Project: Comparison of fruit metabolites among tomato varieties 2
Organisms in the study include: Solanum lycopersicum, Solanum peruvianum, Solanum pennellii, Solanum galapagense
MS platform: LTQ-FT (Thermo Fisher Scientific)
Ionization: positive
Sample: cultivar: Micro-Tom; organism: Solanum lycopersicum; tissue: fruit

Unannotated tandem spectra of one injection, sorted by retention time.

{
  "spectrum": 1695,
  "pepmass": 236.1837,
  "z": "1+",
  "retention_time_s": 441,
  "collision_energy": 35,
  "mass": [86.104,87.088,166.103],
  "int": [100,55,25]
}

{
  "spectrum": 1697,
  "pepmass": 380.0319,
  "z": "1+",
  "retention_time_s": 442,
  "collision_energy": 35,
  "mass": [311.938],
  "int": [100]
}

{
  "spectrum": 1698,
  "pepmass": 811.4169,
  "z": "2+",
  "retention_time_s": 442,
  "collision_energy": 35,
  "mass": [736.733,680.214,737.435,1165.520,680.955,722.799,788.281,666.172,789.047,793.661,1222.579,1164.457,666.958,728.046,1066.440,723.528,1065.383,1166.496,802.190,1221.577,995.461,308.217,1223.611,994.507,657.912],
  "int": [100,60,45,22,21,16,16,14,12,11,11,9,9,8,7,7,6,6,5,4,4,4,3,2,2]
}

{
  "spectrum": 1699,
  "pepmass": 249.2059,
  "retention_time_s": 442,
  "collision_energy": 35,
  "mass": [172.990,115.043,117.055,231.020,175.122,101.069],
  "int": [100,34,11,9,8,6]
}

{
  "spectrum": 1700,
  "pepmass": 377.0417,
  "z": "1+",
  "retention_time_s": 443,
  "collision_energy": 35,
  "mass": [309.021,308.148],
  "int": [100,40]
}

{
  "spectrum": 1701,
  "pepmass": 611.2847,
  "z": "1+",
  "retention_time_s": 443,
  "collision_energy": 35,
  "mass": [450.207,399.267,398.294,449.247,579.319,397.249,448.255,438.174,367.216,437.159,370.140,196.148,195.141,366.251,436.240,369.216,237.135,236.127,593.336,368.253,594.372,197.107,435.230,365.178,337.263,350.211,174.130,414.245],
  "int": [100,93,71,68,54,34,19,15,13,12,12,11,9,8,7,7,7,6,6,5,5,5,4,3,3,2,2,2]
}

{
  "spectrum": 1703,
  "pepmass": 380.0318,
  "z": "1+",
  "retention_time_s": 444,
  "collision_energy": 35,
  "mass": [311.944],
  "int": [100]
}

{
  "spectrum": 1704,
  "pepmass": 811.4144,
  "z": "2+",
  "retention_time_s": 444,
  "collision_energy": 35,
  "mass": [736.940,680.239,788.469,1165.550,722.995,666.199,1164.625,680.953,1222.512,793.636,1066.446,728.084,1166.523,737.968,1065.401,802.444,995.425,1221.470,789.492,801.815,1067.514,456.275],
  "int": [100,38,20,14,14,12,10,10,8,7,7,5,4,4,3,3,3,2,2,2,2,2]
}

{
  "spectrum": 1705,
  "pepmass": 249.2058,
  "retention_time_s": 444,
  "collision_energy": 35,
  "mass": [173.023,115.020,117.088,231.136,175.004,101.106,189.136,202.956],
  "int": [100,33,15,10,8,5,3,2]
}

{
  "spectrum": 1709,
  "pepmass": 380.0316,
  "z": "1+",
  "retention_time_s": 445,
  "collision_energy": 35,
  "mass": [311.949],
  "int": [100]
}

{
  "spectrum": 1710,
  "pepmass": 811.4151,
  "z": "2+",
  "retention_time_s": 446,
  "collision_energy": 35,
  "mass": [736.787,680.259,737.466,788.447,1165.506,666.169,680.996,722.819,793.678,1066.482,1164.605,1222.496,728.091,1166.570,723.574,995.432,1065.471,1221.556,667.051,802.014,1223.426,794.466,308.242,789.406,439.099,456.194],
  "int": [100,53,41,21,18,18,16,13,11,10,9,9,8,7,6,5,5,4,4,4,4,3,3,2,2,2]
}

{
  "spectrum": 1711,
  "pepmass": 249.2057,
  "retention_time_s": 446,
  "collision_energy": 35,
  "mass": [173.017,115.054,117.096,231.171,175.133,101.121],
  "int": [100,32,14,7,7,6]
}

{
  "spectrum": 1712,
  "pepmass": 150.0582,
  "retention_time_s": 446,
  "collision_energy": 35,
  "mass": [133.057,104.089],
  "int": [100,36]
}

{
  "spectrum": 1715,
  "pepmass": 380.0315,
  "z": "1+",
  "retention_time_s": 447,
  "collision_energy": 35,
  "mass": [311.951],
  "int": [100]
}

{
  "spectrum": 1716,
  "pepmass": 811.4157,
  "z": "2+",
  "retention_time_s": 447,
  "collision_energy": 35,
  "mass": [736.742,680.209,737.438,788.530,681.020,1165.578,722.752,793.655,666.350,1222.569,1066.450,1164.673,1065.428,1166.632,802.118,995.466,727.882,728.536,1221.482,723.509,667.014,665.713,994.403,308.292,794.453,1223.629,555.290],
  "int": [100,42,41,24,17,17,13,12,10,9,8,8,5,5,5,4,4,4,4,4,4,3,3,2,2,2,2]
}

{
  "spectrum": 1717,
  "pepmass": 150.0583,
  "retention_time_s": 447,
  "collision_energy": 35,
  "mass": [133.070,104.042],
  "int": [100,35]
}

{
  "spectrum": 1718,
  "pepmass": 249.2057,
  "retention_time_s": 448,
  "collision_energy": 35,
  "mass": [173.032,115.033,117.078,231.095,175.175,101.008],
  "int": [100,30,11,7,6,6]
}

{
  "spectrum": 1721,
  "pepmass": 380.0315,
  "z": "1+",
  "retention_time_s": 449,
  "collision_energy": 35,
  "mass": [311.970],
  "int": [100]
}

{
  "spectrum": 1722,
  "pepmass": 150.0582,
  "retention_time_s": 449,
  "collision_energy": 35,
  "mass": [133.036,104.051],
  "int": [100,33]
}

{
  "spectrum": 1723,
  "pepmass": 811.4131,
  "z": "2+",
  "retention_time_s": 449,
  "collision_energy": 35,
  "mass": [736.781,680.536,737.499,788.469,1165.516,679.929,722.898,666.502,793.714,1164.555,1222.499,1066.461,1166.607,995.509,1221.482,1223.537,1065.398,665.790,794.751,727.883,308.176,802.582,994.527,681.365,728.533,671.656,801.883],
  "int": [100,50,33,31,19,19,14,12,10,9,9,8,8,5,4,4,4,4,4,4,4,3,3,3,3,3,3]
}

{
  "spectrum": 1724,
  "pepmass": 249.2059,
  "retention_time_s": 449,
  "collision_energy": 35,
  "mass": [173.087,115.028,117.093,231.097,175.038,101.072],
  "int": [100,31,13,9,8,6]
}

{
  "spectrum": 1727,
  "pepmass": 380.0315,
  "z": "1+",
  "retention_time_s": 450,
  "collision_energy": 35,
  "mass": [311.953],
  "int": [100]
}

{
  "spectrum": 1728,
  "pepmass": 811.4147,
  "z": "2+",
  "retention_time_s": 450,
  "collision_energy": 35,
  "mass": [736.782,680.202,737.480,788.501,1165.535,681.008,666.258,722.812,1164.677,793.649,1222.562,1066.505,1166.471,1065.493,723.608,728.157,667.069,995.496,801.926,794.507,1221.546,1223.654,1067.536,657.967,994.400],
  "int": [100,46,35,28,20,19,14,13,11,10,10,9,7,6,6,6,5,5,5,3,3,3,3,2,2]
}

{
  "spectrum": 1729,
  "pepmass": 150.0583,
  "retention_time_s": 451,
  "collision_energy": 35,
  "mass": [133.018,104.056],
  "int": [100,34]
}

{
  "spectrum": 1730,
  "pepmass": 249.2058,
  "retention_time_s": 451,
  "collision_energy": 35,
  "mass": [173.019,115.020,117.103,175.020,231.104,101.103],
  "int": [100,37,14,9,9,8]
}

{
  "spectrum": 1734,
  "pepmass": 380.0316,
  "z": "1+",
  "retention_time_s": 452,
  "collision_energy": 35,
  "mass": [311.904],
  "int": [100]
}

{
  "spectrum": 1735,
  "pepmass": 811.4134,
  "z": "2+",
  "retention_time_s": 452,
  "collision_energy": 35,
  "mass": [736.775,680.240,737.554,1165.503,788.521,681.006,722.739,666.182,1222.490,794.047,1166.541,728.389,1164.532,1066.501,802.224,666.966,793.217,1065.384,995.488,723.531,1223.554,671.790,308.256,1221.472,994.429,996.626,456.297,764.505],
  "int": [100,57,39,21,18,16,13,11,10,9,8,8,8,7,6,6,6,5,5,5,4,4,3,3,3,2,2,2]
}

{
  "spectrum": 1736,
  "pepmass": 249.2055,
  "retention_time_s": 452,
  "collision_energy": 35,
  "mass": [173.078,115.059,117.125,231.023,175.123,101.092],
  "int": [100,33,14,10,7,6]
}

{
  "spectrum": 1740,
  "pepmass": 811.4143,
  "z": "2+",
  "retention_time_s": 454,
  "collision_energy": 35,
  "mass": [736.958,680.518,788.576,1165.581,723.033,666.169,1164.652,679.845,793.985,1066.472,1222.512,666.910,1166.521,737.911,727.881,1221.591,802.152,681.421,1065.377,789.565,722.418,995.531,1223.593],
  "int": [100,41,20,16,13,11,9,8,7,7,6,5,4,4,4,3,3,3,3,3,2,2,2]
}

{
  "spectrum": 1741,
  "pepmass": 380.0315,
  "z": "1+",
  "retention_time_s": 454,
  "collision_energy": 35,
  "mass": [311.960],
  "int": [100]
}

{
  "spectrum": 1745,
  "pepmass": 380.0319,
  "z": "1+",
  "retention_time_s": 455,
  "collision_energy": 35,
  "mass": [311.982],
  "int": [100]
}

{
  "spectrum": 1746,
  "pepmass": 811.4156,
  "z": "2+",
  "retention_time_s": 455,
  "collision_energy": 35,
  "mass": [736.989,680.264,788.590,736.284,1165.463,680.968,722.764,666.229,793.615,1066.458,737.843,1222.591,1166.568,728.138,666.939,1164.465,802.152,1065.432,995.325,994.337,1067.427,723.405,794.506,538.206,1223.585,308.190,456.218],
  "int": [100,49,22,17,17,15,13,12,11,8,8,7,7,6,6,6,5,4,3,3,3,3,2,2,2,2,2]
}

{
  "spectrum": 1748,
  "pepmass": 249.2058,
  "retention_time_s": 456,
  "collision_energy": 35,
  "mass": [173.085,115.071,117.075,231.111,101.062,174.996],
  "int": [100,32,11,9,6,6]
}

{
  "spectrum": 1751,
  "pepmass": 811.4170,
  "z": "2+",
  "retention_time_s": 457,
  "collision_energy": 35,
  "mass": [736.746,680.624,737.521,1165.506,788.521,679.971,793.713,666.249,722.891,1164.472,1222.525,1066.383,728.047,1065.582,1166.618,723.578,667.070,995.552,994.376,1223.603,802.349,308.204,439.086,1221.495,538.225,794.833,789.484],
  "int": [100,55,47,24,22,18,15,14,12,9,8,8,7,6,6,5,4,4,3,3,3,3,2,2,2,2,2]
}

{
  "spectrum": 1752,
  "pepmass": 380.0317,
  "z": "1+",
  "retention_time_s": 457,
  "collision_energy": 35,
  "mass": [311.981],
  "int": [100]
}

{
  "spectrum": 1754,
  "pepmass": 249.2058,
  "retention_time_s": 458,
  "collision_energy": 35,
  "mass": [173.082,114.946,117.101,174.957,231.225,101.098],
  "int": [100,33,14,9,7,7]
}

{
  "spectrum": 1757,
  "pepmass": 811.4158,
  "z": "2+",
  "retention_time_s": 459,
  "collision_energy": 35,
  "mass": [736.771,680.244,737.481,788.300,680.987,1165.516,722.749,1222.454,666.226,788.991,1164.503,793.674,1066.420,1166.548,666.967,728.120,1065.416,995.429,802.177,308.373,994.422,1067.421,1221.396,1223.545,794.504,723.440,1359.635],
  "int": [100,48,34,22,19,18,13,11,11,10,9,9,9,7,6,5,4,4,4,4,3,3,3,3,3,3,3]
}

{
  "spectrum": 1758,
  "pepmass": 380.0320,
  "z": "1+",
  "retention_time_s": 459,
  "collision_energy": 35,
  "mass": [311.936],
  "int": [100]
}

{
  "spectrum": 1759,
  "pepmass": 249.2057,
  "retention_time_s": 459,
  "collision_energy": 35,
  "mass": [172.971,114.961,117.097,230.910,175.007,101.114,86.011],
  "int": [100,29,11,7,7,6,2]
}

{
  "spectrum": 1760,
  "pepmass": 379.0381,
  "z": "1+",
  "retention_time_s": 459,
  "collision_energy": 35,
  "mass": [310.967,310.049],
  "int": [100,38]
}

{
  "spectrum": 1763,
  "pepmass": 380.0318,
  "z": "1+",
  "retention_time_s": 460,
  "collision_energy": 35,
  "mass": [311.905],
  "int": [100]
}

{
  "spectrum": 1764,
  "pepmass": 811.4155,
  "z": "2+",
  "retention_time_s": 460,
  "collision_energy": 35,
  "mass": [736.913,680.246,788.565,1165.491,680.999,722.803,666.275,793.690,1066.497,1222.573,1164.413,727.984,1065.498,1166.486,995.420,737.924,723.493,1221.610,666.964,994.453,802.077,794.510,308.286],
  "int": [100,43,22,14,11,10,9,7,6,6,5,5,5,4,4,4,3,3,3,3,2,2,2]
}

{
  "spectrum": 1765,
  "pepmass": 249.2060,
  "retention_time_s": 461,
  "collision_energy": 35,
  "mass": [173.034,115.045,117.103,231.073,175.092,101.033,189.213],
  "int": [100,33,11,10,8,6,2]
}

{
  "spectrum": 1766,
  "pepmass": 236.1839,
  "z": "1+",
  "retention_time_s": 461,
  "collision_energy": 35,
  "mass": [166.115,151.168,180.170,218.160,221.205,190.039],
  "int": [100,10,7,5,4,2]
}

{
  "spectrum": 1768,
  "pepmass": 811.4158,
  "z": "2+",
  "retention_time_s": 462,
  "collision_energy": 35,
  "mass": [736.957,680.471,723.025,788.327,1165.559,666.258,793.602,679.838,1222.565,788.935,728.160,1066.496,1164.583,1166.537,667.136,802.126,1065.471,995.426,1221.584,1067.526,794.607,681.417,722.419],
  "int": [100,38,14,14,13,12,9,6,5,5,5,5,5,4,4,3,3,3,3,2,2,2,2]
}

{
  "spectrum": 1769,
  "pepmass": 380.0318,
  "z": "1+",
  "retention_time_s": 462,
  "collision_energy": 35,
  "mass": [311.955],
  "int": [100]
}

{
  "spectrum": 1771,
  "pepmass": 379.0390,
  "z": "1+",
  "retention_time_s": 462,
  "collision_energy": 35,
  "mass": [310.995,310.002],
  "int": [100,29]
}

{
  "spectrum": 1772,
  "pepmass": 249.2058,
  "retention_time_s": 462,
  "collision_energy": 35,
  "mass": [173.005,115.046,117.110,231.120,175.010],
  "int": [100,35,15,9,8]
}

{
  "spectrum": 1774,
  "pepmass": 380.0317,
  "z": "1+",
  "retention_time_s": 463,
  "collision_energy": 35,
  "mass": [311.961],
  "int": [100]
}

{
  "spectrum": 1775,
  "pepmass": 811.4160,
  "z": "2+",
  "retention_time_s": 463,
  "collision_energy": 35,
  "mass": [736.922,680.255,788.393,1165.476,666.400,723.153,680.979,794.009,1222.520,1066.404,1164.615,789.118,728.067,1166.563,802.103,737.972,1221.558,671.462,1065.409,722.537,793.277,1223.482],
  "int": [100,38,15,15,13,12,11,7,7,6,6,5,5,5,4,3,3,3,3,2,2,2]
}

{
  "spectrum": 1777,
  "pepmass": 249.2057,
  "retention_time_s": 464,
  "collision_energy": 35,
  "mass": [173.025,115.011,117.070,231.047,175.041,101.137],
  "int": [100,36,17,8,7,5]
}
